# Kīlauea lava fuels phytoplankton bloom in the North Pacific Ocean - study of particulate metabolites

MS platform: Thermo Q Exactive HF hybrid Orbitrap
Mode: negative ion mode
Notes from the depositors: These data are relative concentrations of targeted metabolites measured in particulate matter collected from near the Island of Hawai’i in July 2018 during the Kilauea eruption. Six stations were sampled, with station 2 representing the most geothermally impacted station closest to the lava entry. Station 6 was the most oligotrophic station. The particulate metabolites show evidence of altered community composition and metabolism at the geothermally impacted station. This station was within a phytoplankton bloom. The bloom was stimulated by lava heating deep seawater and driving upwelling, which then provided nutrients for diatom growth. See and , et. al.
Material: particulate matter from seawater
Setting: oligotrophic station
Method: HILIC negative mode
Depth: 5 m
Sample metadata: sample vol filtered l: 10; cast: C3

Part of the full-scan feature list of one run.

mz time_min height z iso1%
61.0271 20.97 1.8e5 - -
174.9404 20.97 1.4e5 - -
207.9531 20.97 1.1e5 - -
264.9433 20.97 1.1e5 - -
212.8344 20.98 7.9e4 - -
222.9299 21.01 9.7e4 - -
148.1123 21.01 8.0e4 - -
165.0187 21.01 7.2e4 - -
114.9351 21.03 3.2e5 - -
249.9705 21.03 1.2e5 - -
190.9182 21.03 8.3e4 - -
105.9348 21.04 1.9e5 - -
283.6297 21.04 8.4e4 - -
131.0352 21.06 3.1e5 - -
145.0510 21.06 3.0e5 - -
121.0509 21.06 2.8e5 - -
134.0350 21.06 2.4e5 - -
130.0401 21.06 2.4e5 - -
61.0359 21.06 2.0e5 - -
120.0557 21.06 1.9e5 - -
122.0349 21.06 1.9e5 - -
136.0507 21.06 1.7e5 - -
86.0236 21.06 1.3e5 - -
270.0660 21.06 1.0e5 - -
136.9391 21.06 8.2e4 - -
118.9652 21.07 2.5e5 - -
65.0132 21.07 2.2e5 - -
60.9474 21.07 2.2e5 - -
60.9764 21.07 9.8e4 - -
60.9739 21.07 8.9e4 - -
157.0116 21.07 8.7e4 - -
172.9762 21.07 7.2e4 - -
61.0169 21.09 2.4e5 - -
60.9672 21.09 1.4e5 - -
60.9664 21.10 2.1e5 - -
311.8975 21.10 8.1e4 - -
94.9560 21.10 6.5e4 - -
114.9351 21.12 3.3e5 - -
218.9696 21.12 1.0e5 - -
134.9596 21.12 6.6e4 - -
103.9884 21.13 1.4e5 - -
161.9793 21.13 8.2e4 - -
158.0075 21.15 2.9e5 - -
112.9844 21.15 7.1e4 - -
138.9135 21.20 7.2e4 - -
89.0232 21.21 6.6e4 - -
61.0034 21.23 1.6e5 - -
129.0911 21.23 1.1e5 - -
227.6809 21.24 1.4e5 - -
117.0397 21.24 1.1e5 - -
110.0349 21.26 1.7e5 - -
61.0085 21.27 9.6e4 - -
164.9387 21.27 9.0e4 - -
148.0508 21.30 3.2e5 - -
105.0447 21.30 2.7e5 - -
118.0401 21.30 2.7e5 - -
82.0286 21.30 2.6e5 - -
136.0507 21.30 2.3e5 - -
157.0512 21.30 2.0e5 - -
159.0668 21.30 1.9e5 - -
171.0669 21.30 1.9e5 - -
175.0619 21.30 1.9e5 - -
147.0667 21.30 1.9e5 - -
90.0086 21.30 1.7e5 - -
119.0240 21.30 1.3e5 - -
93.0083 21.30 1.3e5 - -
129.0547 21.30 7.5e4 - -
162.0665 21.30 7.5e4 - -
144.0559 21.30 5.8e4 - -
60.9747 21.33 9.3e4 - -
222.9298 21.33 8.5e4 - -
165.0185 21.33 7.2e4 - -
117.0181 21.33 6.9e4 - -
112.9846 21.33 6.4e4 - -
76.9968 21.33 6.2e4 - -
94.9631 21.35 1.1e5 - -
162.9760 21.35 9.7e4 - -
174.9404 21.35 8.8e4 - -
68.0129 21.37 3.7e5 - -
160.9785 21.37 2.9e5 - -
92.0242 21.37 2.5e5 - -
212.8719 21.38 5.8e4 - -
214.0806 21.40 2.6e5 - -
60.9665 21.40 1.4e5 - -
60.9783 21.40 1.1e5 - -
61.0087 21.40 1.0e5 - -
60.9565 21.43 2.0e5 - -
104.9852 21.43 1.7e5 - -
122.0349 21.44 2.7e5 - -
237.1247 21.44 7.8e4 - -
134.9596 21.44 5.9e4 - -
172.9763 21.46 7.5e4 - -
60.8695 21.47 3.4e5 - -
114.9351 21.47 3.2e5 - -
224.8776 21.47 8.4e4 - -
190.9182 21.47 7.3e4 - -
61.1146 21.49 2.5e5 - -
61.0271 21.49 2.0e5 - -
109.9409 21.50 1.4e5 - -
139.9372 21.50 8.4e4 - -
138.9135 21.50 8.4e4 - -
161.9794 21.50 5.9e4 - -
121.0275 21.54 3.7e5 - -
100.0392 21.54 3.6e5 - -
141.0005 21.54 2.5e5 - -
138.0187 21.54 2.1e5 - -
